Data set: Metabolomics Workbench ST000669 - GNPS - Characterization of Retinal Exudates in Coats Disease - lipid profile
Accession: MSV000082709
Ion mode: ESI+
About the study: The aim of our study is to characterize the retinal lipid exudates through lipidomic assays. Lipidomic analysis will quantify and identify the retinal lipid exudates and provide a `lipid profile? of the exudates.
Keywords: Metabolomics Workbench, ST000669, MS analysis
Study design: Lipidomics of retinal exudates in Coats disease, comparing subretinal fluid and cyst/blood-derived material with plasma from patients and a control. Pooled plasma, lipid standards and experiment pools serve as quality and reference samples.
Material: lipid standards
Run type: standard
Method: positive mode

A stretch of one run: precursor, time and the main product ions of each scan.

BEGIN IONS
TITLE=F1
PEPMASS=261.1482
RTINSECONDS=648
56.966 7
59.064 3
88.111 2
97.994 3
98.974 100
99.979 40
116.982 6
124.023 5
140.000 35
141.004 36
141.038 3
142.035 5
142.049 4
158.021 3
158.999 41
159.033 25
159.999 31
160.037 25
177.002 4
177.039 6
178.013 3
200.019 3
200.934 8
201.023 11
201.061 12
201.076 5
220.064 6
242.976 3
END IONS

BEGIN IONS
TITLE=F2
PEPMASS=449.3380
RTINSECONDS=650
59.062 70
88.114 3
102.124 2
102.134 2
208.955 4
449.340 100
END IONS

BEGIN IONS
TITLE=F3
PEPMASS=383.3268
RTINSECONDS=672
81.071 8
95.091 18
222.906 7
280.935 31
322.988 78
339.003 100
END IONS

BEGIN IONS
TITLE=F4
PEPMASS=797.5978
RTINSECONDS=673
135.114 7
147.115 4
161.129 6
203.177 3
217.194 2
257.224 5
309.197 12
327.227 6
369.236 12
369.349 89
428.275 1
524.465 12
737.439 5
737.578 100
755.547 5
797.589 3
END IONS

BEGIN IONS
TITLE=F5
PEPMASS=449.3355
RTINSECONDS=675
59.062 100
102.128 4
431.882 8
449.339 85
END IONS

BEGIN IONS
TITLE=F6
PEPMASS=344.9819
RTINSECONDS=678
80.948 1
104.993 28
105.001 4
153.066 3
165.004 3
180.973 5
181.015 41
199.027 41
222.902 6
225.007 11
241.075 17
259.086 9
262.983 100
285.048 20
285.960 9
328.066 7
328.084 43
344.985 97
END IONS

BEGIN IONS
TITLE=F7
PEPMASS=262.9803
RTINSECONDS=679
101.009 40
101.950 12
101.972 4
102.966 8
104.993 62
140.003 14
142.977 5
143.018 8
143.053 14
180.983 5
202.998 6
203.022 17
262.981 100
END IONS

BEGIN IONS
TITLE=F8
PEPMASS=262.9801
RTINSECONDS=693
82.999 12
96.999 4
98.983 1
99.012 4
101.002 11
101.950 9
104.990 39
132.132 8
140.005 2
143.052 18
159.030 5
161.998 2
180.980 9
203.083 6
203.112 3
220.985 5
244.935 2
262.982 100
END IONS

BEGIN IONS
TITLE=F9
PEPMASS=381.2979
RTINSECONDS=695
88.112 1
89.115 2
102.126 2
103.134 3
172.937 1
238.925 2
260.957 19
262.981 6
275.157 2
276.895 2
278.964 1
280.093 5
298.951 4
300.890 3
319.912 2
320.922 1
320.967 8
321.001 8
321.039 3
321.143 2
321.212 2
363.002 2
381.297 100
END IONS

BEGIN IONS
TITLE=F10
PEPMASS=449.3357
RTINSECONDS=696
59.063 94
59.087 2
102.129 3
150.025 1
199.028 1
224.907 1
284.965 2
345.101 1
449.338 100
END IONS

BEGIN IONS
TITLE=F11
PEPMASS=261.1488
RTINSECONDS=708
82.997 2
88.116 2
98.975 100
99.978 24
100.969 3
124.029 5
140.003 19
141.003 22
141.042 18
142.036 3
158.011 3
158.996 26
159.032 23
160.000 20
160.034 22
177.005 7
177.047 2
178.005 4
178.041 7
180.976 3
200.971 2
201.028 18
201.066 12
219.078 10
220.016 2
220.062 8
220.091 4
242.976 15
END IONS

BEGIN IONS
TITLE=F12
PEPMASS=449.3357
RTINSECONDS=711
59.062 92
102.129 4
323.037 2
381.289 1
389.115 1
449.338 100
END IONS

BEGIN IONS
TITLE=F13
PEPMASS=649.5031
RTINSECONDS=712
88.112 21
259.084 2
259.277 2
519.126 1
562.398 100
589.283 1
589.364 3
649.495 32
END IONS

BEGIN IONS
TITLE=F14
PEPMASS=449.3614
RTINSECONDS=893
59.062 100
102.128 1
END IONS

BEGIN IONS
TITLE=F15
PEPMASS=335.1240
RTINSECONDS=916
59.063 1
88.112 3
98.975 3
102.126 1
104.994 1
149.023 25
205.088 1
214.955 1
223.091 1
256.964 35
274.946 1
274.975 7
316.905 2
317.017 1
335.125 100
END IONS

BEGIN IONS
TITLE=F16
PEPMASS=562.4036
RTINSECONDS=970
88.113 36
102.128 1
133.084 3
171.152 2
172.205 1
465.380 16
482.404 22
502.104 3
502.124 7
545.372 3
562.403 100
END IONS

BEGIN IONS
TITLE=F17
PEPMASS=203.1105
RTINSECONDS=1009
82.998 87
83.999 5
95.059 3
98.975 8
101.008 100
101.950 16
102.970 6
111.004 5
119.018 13
125.027 8
125.071 16
139.089 4
142.037 5
142.976 6
143.018 19
143.035 22
143.055 80
144.032 3
155.082 16
161.030 4
161.047 5
161.065 17
161.097 5
161.969 9
167.082 19
173.106 3
185.091 24
188.123 4
END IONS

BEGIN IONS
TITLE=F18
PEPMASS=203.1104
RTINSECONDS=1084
82.998 64
83.996 5
95.063 16
96.069 11
97.079 5
98.972 4
101.009 100
102.968 4
109.075 4
111.008 10
119.019 16
125.023 4
125.071 30
137.071 7
142.032 5
143.018 24
143.028 11
143.054 53
144.058 10
155.083 20
161.032 6
161.048 5
161.068 12
161.094 8
167.081 44
185.038 6
185.089 33
186.124 4
END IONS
